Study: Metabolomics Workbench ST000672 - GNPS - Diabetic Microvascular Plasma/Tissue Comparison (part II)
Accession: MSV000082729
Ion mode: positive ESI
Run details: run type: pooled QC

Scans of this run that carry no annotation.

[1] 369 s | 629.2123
629.2114, 100; 374.0992, 33; 373.0993, 32; 358.0673, 31; 356.0696, 26; 357.0664, 26; 372.1022, 26; 448.1172, 19; 432.0835, 13; 355.0695, 13

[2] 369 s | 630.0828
520.9528, 100; 630.0797, 51; 460.9536, 48; 357.0670, 37; 373.0987, 36; 506.9378, 34; 386.9670, 29; 552.9970, 28; 375.0971, 25; 374.1003, 24

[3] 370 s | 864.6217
806.5666, 100; 864.6180, 18; 184.0734, 10

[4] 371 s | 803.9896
783.5735, 100; 782.5677, 64; 184.0732, 54; 784.5756, 48; 745.4744, 17; 621.4819, 14; 758.5664, 13; 580.5416, 6; 185.0728, 4; 599.5014, 3

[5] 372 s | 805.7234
184.0730, 100; 746.4811, 45; 622.4866, 42; 782.5653, 31; 718.5899, 15; 621.4847, 13; 783.5735, 12; 769.4712, 7; 745.4634, 6; 600.5110, 5

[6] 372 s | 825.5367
825.5433, 100; 478.3307, 14; 550.3267, 14; 184.0723, 9; 697.4235, 5; 623.4996, 3; 806.5853, 3; 661.4154, 2; 767.6006, 2; 712.2745, 2

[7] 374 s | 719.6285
184.0737, 100; 185.0769, 34; 186.0781, 14; 701.5865, 5; 125.0003, 3

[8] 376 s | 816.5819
758.5671, 100; 184.0735, 15; 782.5656, 3; 783.5701, 2

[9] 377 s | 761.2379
184.0732, 100; 185.0760, 43; 186.0774, 30; 759.1473, 6; 187.0801, 4; 125.0001, 4

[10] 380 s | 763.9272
579.5320, 100; 623.5018, 46; 184.0736, 23; 758.5660, 14; 186.0782, 12; 185.0760, 11; 187.0808, 3; 761.1177, 2

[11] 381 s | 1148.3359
780.5490, 100; 758.5652, 70; 1148.3314, 35; 781.5540, 15; 759.5670, 10; 721.4793, 7; 184.0728, 7; 597.4826, 3

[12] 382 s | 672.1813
672.1826, 100; 446.9348, 73; 460.9495, 66; 506.9734, 46; 492.9938, 28; 520.9541, 27; 432.9177, 21; 386.9680, 12; 508.9736, 10; 254.9876, 8

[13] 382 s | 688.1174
520.9533, 100; 688.1215, 71; 566.9764, 67; 460.9503, 46; 580.9565, 45; 386.9671, 21; 611.0383, 12; 506.9404, 12; 446.9418, 8; 506.9210, 6

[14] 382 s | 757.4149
184.0734, 100; 185.0766, 16; 575.5041, 5; 521.9583, 5; 463.9519, 4; 386.9708, 4; 755.1601, 3

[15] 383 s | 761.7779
184.0736, 100; 185.0764, 50; 186.0776, 38; 759.1428, 8; 187.0803, 5; 125.0002, 4

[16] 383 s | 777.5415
777.5413, 100; 502.3265, 18; 478.3284, 15; 575.5027, 8; 649.4188, 5; 758.5681, 4; 649.9229, 3; 737.4444, 3; 503.3413, 2; 479.3363, 2

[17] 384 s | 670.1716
252.9828, 100; 670.1695, 81; 506.9690, 44; 297.0475, 41; 239.0035, 40; 254.9992, 34; 268.9769, 33; 460.9474, 25; 520.9549, 23; 270.9923, 21

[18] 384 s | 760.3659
184.0729, 100; 185.0760, 51; 186.0775, 24; 758.1469, 11; 124.9997, 6; 86.0982, 2

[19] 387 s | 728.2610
460.9499, 100; 446.9722, 53; 268.9781, 53; 520.9552, 47; 252.9837, 39; 506.9761, 24; 270.9914, 23; 254.9994, 15; 549.0665, 14; 297.0454, 13

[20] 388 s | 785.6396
184.0735, 100; 185.0760, 40; 783.0809, 14; 125.0006, 9; 86.0986, 3; 523.3586, 3; 522.3540, 2

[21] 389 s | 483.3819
483.3857, 100; 117.0370, 25; 409.3505, 20; 99.0292, 4; 199.1123, 4; 143.0863, 2; 125.0767, 1; 427.3711, 1; 423.2103, 1; 61.0130, 1

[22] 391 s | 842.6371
784.5807, 100; 184.0729, 12; 783.4863, 3; 659.4979, 3

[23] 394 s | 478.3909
88.1135, 100; 478.3851, 68; 355.0609, 3; 461.2950, 2

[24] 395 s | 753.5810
753.5797, 100; 694.5093, 21; 570.5170, 11; 612.5363, 11; 610.5380, 2; 658.2258, 2; 611.5387, 2; 184.0723, 1; 638.5563, 1; 610.5115, 1

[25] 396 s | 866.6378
808.5820, 100; 866.6308, 23; 184.0726, 11

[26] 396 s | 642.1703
446.9688, 100; 460.9511, 69; 642.1735, 65; 386.9684, 38; 521.0262, 35; 432.9913, 20; 400.9857, 13; 535.0011, 11; 474.9850, 9; 448.9768, 8

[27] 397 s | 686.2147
686.2128, 100; 355.0698, 63; 429.0883, 40; 341.0178, 23; 448.9790, 21; 460.9542, 15; 281.0511, 14; 266.9999, 14; 462.9451, 11; 446.9353, 8

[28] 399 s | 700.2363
700.2285, 100; 355.0687, 48; 371.0997, 45; 445.1180, 26; 337.2737, 22; 281.0504, 18; 341.0182, 17; 429.0873, 16; 266.9984, 12; 460.9507, 11

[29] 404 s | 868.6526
810.5959, 100; 868.6480, 31; 184.0727, 11; 785.5947, 3

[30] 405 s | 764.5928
764.5948, 100; 579.5340, 22; 184.0734, 11; 186.0780, 5; 185.0767, 5; 187.0806, 1; 623.5345, 1
